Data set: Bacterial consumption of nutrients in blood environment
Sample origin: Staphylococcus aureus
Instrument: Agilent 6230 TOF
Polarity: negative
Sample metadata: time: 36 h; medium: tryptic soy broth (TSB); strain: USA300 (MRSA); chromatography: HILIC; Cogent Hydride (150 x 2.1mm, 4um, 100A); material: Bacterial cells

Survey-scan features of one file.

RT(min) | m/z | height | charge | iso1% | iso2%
11.61 | 612.337 | 1.4e4 | - | - | -
11.61 | 514.272 | 1.4e4 | - | - | -
11.61 | 539.277 | 1.2e4 | 1 | 44 | -
11.61 | 618.329 | 1.2e4 | - | - | -
11.61 | 598.349 | 1.2e4 | - | - | -
11.61 | 319.062 | 1.1e4 | - | - | -
11.61 | 596.370 | 9.9e3 | - | - | -
11.61 | 269.087 | 9.7e3 | - | - | -
11.61 | 496.249 | 9.6e3 | - | - | -
11.61 | 255.108 | 8.7e3 | - | - | -
11.61 | 630.333 | 8.0e3 | - | - | -
11.61 | 576.296 | 8.0e3 | - | - | -
11.61 | 352.166 | 7.7e3 | - | - | -
11.61 | 653.389 | 7.5e3 | - | - | -
11.61 | 536.265 | 7.4e3 | - | - | -
11.61 | 670.385 | 6.8e3 | - | - | -
11.61 | 417.048 | 6.6e3 | - | - | -
11.61 | 702.379 | 6.2e3 | - | - | -
11.61 | 648.328 | 6.0e3 | - | - | -
11.63 | 392.160 | 3.4e4 | - | - | -
11.63 | 507.261 | 3.0e4 | - | - | -
11.63 | 1134.651 | 2.0e4 | 1 | 62 | -
11.63 | 438.210 | 2.0e4 | - | - | -
11.63 | 192.035 | 1.4e4 | - | - | -
11.63 | 443.261 | 1.1e4 | - | - | -
11.63 | 1156.633 | 1.1e4 | 1 | 73 | -
11.63 | 351.085 | 1.1e4 | - | - | -
11.63 | 136.987 | 8.5e3 | - | - | -
11.63 | 673.348 | 8.2e3 | - | - | -
11.63 | 393.177 | 7.8e3 | - | - | -
11.63 | 569.271 | 7.6e3 | - | - | -
11.63 | 217.056 | 7.5e3 | - | - | -
11.63 | 583.309 | 7.2e3 | - | - | -
11.63 | 694.324 | 6.5e3 | - | - | -
11.63 | 431.024 | 6.2e3 | - | - | -
11.63 | 399.157 | 6.0e3 | - | - | -
11.65 | 775.327 | 2.8e4 | 1 | 37 | 41
11.65 | 417.164 | 2.2e4 | - | - | -
11.65 | 808.398 | 2.1e4 | 1 | 52 | -
11.65 | 372.223 | 2.1e4 | - | - | -
11.65 | 457.276 | 1.9e4 | - | - | -
11.65 | 672.335 | 1.5e4 | - | - | -
11.65 | 509.247 | 1.3e4 | 1 | 41 | -
11.65 | 383.179 | 1.2e4 | - | - | -
11.65 | 314.132 | 1.1e4 | - | - | -
11.65 | 552.278 | 1.1e4 | - | - | -
11.65 | 469.209 | 1.1e4 | - | - | -
11.65 | 468.221 | 1.0e4 | - | - | -
11.65 | 506.232 | 9.6e3 | - | - | -
11.65 | 306.919 | 8.8e3 | - | - | -
11.65 | 419.164 | 8.8e3 | - | - | -
11.65 | 619.303 | 7.5e3 | - | - | -
11.65 | 304.104 | 7.0e3 | - | - | -
11.65 | 578.302 | 5.8e3 | - | - | -
11.66 | 284.118 | 4.6e4 | - | - | -
11.66 | 190.038 | 3.9e4 | - | - | -
11.66 | 484.242 | 3.8e4 | 1 | 26 | -
11.66 | 360.138 | 3.3e4 | - | - | -
11.66 | 650.353 | 3.0e4 | 1 | 38 | 16
11.66 | 309.153 | 2.7e4 | - | - | -
11.66 | 283.120 | 2.1e4 | - | - | -
11.66 | 508.257 | 2.0e4 | - | - | -
11.66 | 535.248 | 1.4e4 | - | - | -
11.66 | 475.235 | 1.4e4 | - | - | -
11.66 | 225.097 | 1.3e4 | - | - | -
11.66 | 245.023 | 1.2e4 | - | - | -
11.66 | 316.947 | 1.1e4 | - | - | -
11.66 | 238.931 | 1.0e4 | - | - | -
11.66 | 616.317 | 9.4e3 | - | - | -
11.66 | 472.218 | 9.3e3 | - | - | -
11.66 | 577.306 | 9.2e3 | - | - | -
11.66 | 361.151 | 8.6e3 | - | - | -
11.66 | 217.119 | 7.8e3 | - | - | -
11.66 | 469.267 | 7.7e3 | - | - | -
11.66 | 341.217 | 7.5e3 | - | - | -
11.66 | 649.337 | 7.3e3 | - | - | -
11.66 | 349.061 | 7.2e3 | - | - | -
11.66 | 454.216 | 6.5e3 | - | - | -
11.66 | 431.187 | 5.8e3 | - | - | -
11.68 | 448.232 | 3.6e4 | - | - | -
11.68 | 375.138 | 2.5e4 | - | - | -
11.68 | 470.219 | 1.9e4 | - | - | -
11.68 | 588.331 | 1.8e4 | - | - | -
11.68 | 388.217 | 1.6e4 | - | - | -
11.68 | 493.251 | 1.4e4 | - | - | -
11.68 | 443.127 | 1.3e4 | - | - | -
11.68 | 216.134 | 1.2e4 | - | - | -
11.68 | 411.055 | 1.2e4 | - | - | -
11.68 | 459.249 | 9.8e3 | - | - | -
11.68 | 497.302 | 9.8e3 | - | - | -
11.68 | 317.179 | 9.7e3 | - | - | -
11.68 | 358.207 | 8.7e3 | - | - | -
11.68 | 441.053 | 8.6e3 | - | - | -
11.68 | 589.326 | 8.2e3 | - | - | -
11.68 | 479.242 | 7.5e3 | - | - | -
11.68 | 338.164 | 7.2e3 | - | - | -
11.68 | 841.366 | 6.5e3 | - | - | -
11.68 | 86.987 | 6.5e3 | - | - | -
11.68 | 879.473 | 5.8e3 | - | - | -
11.70 | 353.160 | 1.5e4 | - | - | -
